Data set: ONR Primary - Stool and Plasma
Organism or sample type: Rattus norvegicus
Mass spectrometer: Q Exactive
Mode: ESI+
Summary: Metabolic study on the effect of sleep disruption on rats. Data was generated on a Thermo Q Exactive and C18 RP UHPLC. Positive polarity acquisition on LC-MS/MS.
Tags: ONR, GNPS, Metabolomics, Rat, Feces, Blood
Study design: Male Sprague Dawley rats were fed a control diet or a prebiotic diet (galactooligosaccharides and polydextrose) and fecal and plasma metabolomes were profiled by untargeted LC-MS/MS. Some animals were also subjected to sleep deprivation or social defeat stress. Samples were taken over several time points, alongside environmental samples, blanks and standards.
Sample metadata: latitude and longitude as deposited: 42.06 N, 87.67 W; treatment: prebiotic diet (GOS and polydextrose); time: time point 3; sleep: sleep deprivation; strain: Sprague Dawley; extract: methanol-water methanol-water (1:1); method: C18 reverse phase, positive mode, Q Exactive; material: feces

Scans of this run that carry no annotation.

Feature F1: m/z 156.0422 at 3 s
{"mz": [72.938, 73.098, 73.938, 74.097, 90.948, 108.959, 113.964, 114.965, 115.965, 130.063, 131.974, 132.975, 133.975, 156.042],
 "abundance": [285, 19, 32, 181, 131, 46, 483, 38, 45, 141, 294, 24, 28, 1000]}

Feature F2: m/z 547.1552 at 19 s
{"mz": [158.997, 173.012, 177.007, 185.012, 191.022, 203.023, 221.033, 239.044, 251.043, 293.054, 311.065, 312.069, 334.081, 547.156],
 "abundance": [57, 61, 39, 67, 57, 61, 62, 35, 61, 436, 1000, 47, 41, 181]}

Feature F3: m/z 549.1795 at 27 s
{"mz": [51.993, 86.097, 132.102, 285.712, 306.987, 403.235, 474.791, 549.180],
 "abundance": [40, 78, 109, 51, 57, 64, 61, 1000]}

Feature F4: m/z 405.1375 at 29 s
{"mz": [72.081, 84.081, 99.045, 118.086, 129.103, 205.070, 288.204, 384.343, 405.137],
 "abundance": [62, 163, 117, 52, 159, 57, 111, 70, 1000]}

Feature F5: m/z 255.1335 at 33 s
{"mz": [69.034, 70.066, 81.034, 83.050, 84.081, 110.072, 111.044, 114.103, 123.092, 140.082, 195.113, 196.097, 209.128, 255.133],
 "abundance": [109, 153, 102, 104, 189, 92, 115, 109, 269, 84, 236, 292, 344, 1000]}

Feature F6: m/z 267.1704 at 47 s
{"mz": [50.924, 55.055, 72.081, 101.060, 114.906, 120.081, 125.071, 137.060, 167.081, 179.070, 250.144, 251.146, 261.268, 267.169],
 "abundance": [46, 76, 669, 102, 58, 67, 79, 488, 392, 106, 1000, 117, 57, 601]}

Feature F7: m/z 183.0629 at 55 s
{"mz": [83.050, 99.044, 113.964, 116.966, 123.080, 131.975, 136.076, 155.975, 165.055, 177.958, 183.063],
 "abundance": [61, 100, 156, 69, 95, 77, 150, 60, 96, 78, 1000]}

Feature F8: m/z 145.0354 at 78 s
{"mz": [72.081, 84.960, 97.008, 102.971, 104.009, 117.070, 122.019, 135.007, 145.035],
 "abundance": [33, 129, 81, 25, 29, 38, 1000, 24, 45]}

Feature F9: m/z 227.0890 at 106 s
{"mz": [53.893, 86.097, 90.977, 104.895, 173.786, 227.089],
 "abundance": [41, 147, 146, 46, 59, 1000]}

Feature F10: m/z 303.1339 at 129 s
{"mz": [70.066, 72.081, 84.081, 86.097, 113.031, 130.086, 143.118, 157.132, 171.113, 303.131],
 "abundance": [68, 268, 49, 261, 45, 72, 354, 68, 105, 1000]}

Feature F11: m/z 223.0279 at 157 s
{"mz": [56.966, 163.075, 205.016, 223.028],
 "abundance": [89, 49, 215, 1000]}

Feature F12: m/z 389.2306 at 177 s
{"mz": [84.081, 86.097, 110.072, 120.081, 126.057, 128.071, 129.103, 143.975, 171.074, 183.161, 192.888, 389.230],
 "abundance": [108, 163, 76, 121, 64, 81, 78, 55, 61, 59, 70, 1000]}

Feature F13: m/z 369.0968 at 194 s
{"mz": [70.066, 70.973, 84.082, 107.032, 113.023, 281.984, 337.073, 351.231, 369.097],
 "abundance": [60, 37, 84, 41, 43, 42, 272, 72, 1000]}

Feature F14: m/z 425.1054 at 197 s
{"mz": [70.066, 107.086, 200.059, 218.070, 236.059, 254.070, 255.075, 272.081, 343.131, 361.143, 362.146, 379.154, 380.154, 384.160],
 "abundance": [39, 39, 41, 48, 190, 1000, 57, 220, 265, 998, 86, 478, 50, 71]}

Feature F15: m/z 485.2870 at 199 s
{"mz": [50.958, 86.097, 110.071, 119.085, 156.077, 180.102, 191.011, 283.285, 296.926, 485.288],
 "abundance": [52, 151, 153, 52, 111, 80, 52, 52, 64, 1000]}

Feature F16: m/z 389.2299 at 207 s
{"mz": [64.927, 84.081, 86.097, 93.071, 95.086, 121.102, 145.101, 157.914, 168.996, 269.853, 339.858, 353.247, 371.257, 389.231],
 "abundance": [32, 44, 57, 47, 51, 41, 35, 34, 37, 40, 40, 125, 85, 1000]}

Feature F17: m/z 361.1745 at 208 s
{"mz": [55.055, 105.070, 139.171, 148.073, 204.064, 207.176, 221.092, 234.110, 273.917, 326.176, 344.186, 361.172],
 "abundance": [47, 57, 61, 84, 554, 56, 64, 76, 64, 124, 96, 1000]}

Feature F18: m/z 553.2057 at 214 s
{"mz": [70.066, 142.939, 394.951, 416.875, 433.198, 435.108, 553.205],
 "abundance": [75, 124, 86, 81, 69, 175, 1000]}

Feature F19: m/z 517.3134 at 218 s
{"mz": [70.066, 73.029, 89.060, 102.068, 119.086, 133.086, 158.098, 250.782, 370.392, 499.306, 517.317],
 "abundance": [57, 49, 161, 68, 51, 75, 51, 52, 53, 54, 1000]}

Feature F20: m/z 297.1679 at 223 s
{"mz": [56.937, 67.055, 81.071, 85.066, 96.995, 120.081, 157.101, 169.102, 185.134, 251.178, 279.211, 297.166],
 "abundance": [38, 67, 54, 51, 49, 96, 82, 58, 72, 81, 80, 1000]}

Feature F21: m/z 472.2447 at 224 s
{"mz": [86.097, 124.076, 166.086, 168.066, 180.102, 181.105, 287.141, 303.171, 304.172, 347.160, 348.164, 472.245],
 "abundance": [38, 49, 22, 57, 1000, 45, 25, 259, 20, 251, 21, 64]}

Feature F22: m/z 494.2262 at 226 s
{"mz": [147.066, 202.084, 236.941, 313.151, 325.151, 369.139, 494.225],
 "abundance": [117, 1000, 55, 93, 130, 88, 665]}

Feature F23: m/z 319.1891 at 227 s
{"mz": [81.071, 95.086, 105.070, 121.102, 123.117, 135.117, 145.101, 147.080, 161.096, 194.117, 217.158, 243.212, 301.215, 319.189],
 "abundance": [38, 50, 43, 52, 40, 43, 40, 56, 45, 42, 64, 57, 41, 1000]}

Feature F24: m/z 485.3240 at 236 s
{"mz": [72.043, 109.015, 180.188, 369.129, 424.414, 485.331],
 "abundance": [37, 38, 40, 79, 50, 1000]}

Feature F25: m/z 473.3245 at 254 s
{"mz": [90.100, 95.086, 107.086, 109.102, 119.086, 180.102, 258.730, 336.231, 455.318, 473.327],
 "abundance": [58, 91, 104, 75, 95, 97, 75, 71, 97, 1000]}

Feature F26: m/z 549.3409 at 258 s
{"mz": [89.060, 126.091, 127.120, 147.043, 180.101, 289.159, 299.175, 300.183, 301.190, 384.668, 424.261, 425.266, 546.573, 549.339],
 "abundance": [37, 44, 36, 41, 46, 36, 443, 1000, 190, 35, 175, 136, 41, 581]}

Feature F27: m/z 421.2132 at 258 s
{"mz": [54.990, 67.055, 69.922, 76.939, 109.102, 131.085, 148.073, 220.099, 295.143, 403.210],
 "abundance": [317, 339, 334, 270, 318, 344, 741, 374, 433, 1000]}

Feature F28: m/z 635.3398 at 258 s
{"mz": [140.068, 148.073, 202.084, 204.063, 206.079, 327.168, 329.145, 331.163, 332.167, 362.148, 392.949, 532.686, 569.616, 635.337],
 "abundance": [100, 204, 436, 118, 177, 165, 23, 1000, 88, 22, 23, 23, 26, 29]}

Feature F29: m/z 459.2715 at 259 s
{"mz": [81.070, 93.071, 95.086, 107.086, 109.102, 119.086, 121.101, 149.133, 159.117, 202.084, 215.144, 367.416, 405.283, 459.269],
 "abundance": [115, 85, 147, 131, 114, 108, 84, 98, 96, 113, 134, 86, 82, 1000]}

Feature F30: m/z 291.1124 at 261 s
{"mz": [183.068, 289.097, 291.113],
 "abundance": [20, 1000, 709]}
